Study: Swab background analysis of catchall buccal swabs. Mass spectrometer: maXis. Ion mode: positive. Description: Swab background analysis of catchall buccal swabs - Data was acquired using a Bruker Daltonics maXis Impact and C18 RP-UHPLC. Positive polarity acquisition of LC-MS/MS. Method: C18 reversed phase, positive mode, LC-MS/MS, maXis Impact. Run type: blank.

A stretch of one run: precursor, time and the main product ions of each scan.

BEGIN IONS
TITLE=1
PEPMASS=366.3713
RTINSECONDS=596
101.075 97
118.001 94
127.111 109
130.119 96
138.134 111
165.982 102
172.095 159
172.132 137
186.886 99
193.101 101
200.126 96
284.292 999
285.297 313
366.370 319
END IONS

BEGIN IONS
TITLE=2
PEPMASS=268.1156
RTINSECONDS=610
87.044 320
87.079 81
98.981 83
101.059 999
102.064 83
105.039 81
108.085 83
112.074 149
129.001 84
171.079 80
172.098 455
186.113 411
187.115 159
216.125 91
END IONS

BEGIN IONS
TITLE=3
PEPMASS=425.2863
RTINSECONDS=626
150.106 66
155.069 60
172.098 102
173.096 87
184.099 58
212.148 55
245.104 57
254.103 259
281.098 61
282.210 57
292.114 56
301.158 56
381.220 83
425.286 999
END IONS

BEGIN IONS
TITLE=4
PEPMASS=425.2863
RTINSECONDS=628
87.046 86
113.062 89
157.992 68
172.093 173
173.100 100
222.010 80
223.027 61
254.102 68
255.153 74
274.113 69
288.105 101
288.963 62
309.139 66
425.286 999
END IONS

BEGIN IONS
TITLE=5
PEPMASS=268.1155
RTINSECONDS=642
87.044 410
87.061 97
88.049 93
101.060 999
102.063 236
112.074 85
134.107 105
158.915 81
171.059 80
172.098 351
186.113 304
187.073 85
196.062 81
209.084 79
END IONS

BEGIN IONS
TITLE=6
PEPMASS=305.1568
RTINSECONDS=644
101.059 116
106.079 94
109.090 96
121.033 131
145.067 84
146.070 85
175.034 162
189.113 92
200.078 102
213.235 84
232.133 82
261.143 101
303.140 157
305.156 999
END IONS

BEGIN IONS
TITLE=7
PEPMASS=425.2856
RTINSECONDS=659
82.946 134
129.089 183
172.098 254
173.102 181
193.070 141
195.137 109
202.105 162
221.009 109
256.103 117
272.157 109
331.149 111
337.152 124
343.217 162
425.284 999
END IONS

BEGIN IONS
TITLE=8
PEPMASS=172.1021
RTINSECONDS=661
87.046 999
88.050 184
100.075 87
112.078 305
118.058 100
129.075 87
130.089 95
143.076 94
146.100 87
147.097 91
148.986 91
159.107 87
160.104 92
172.102 105
END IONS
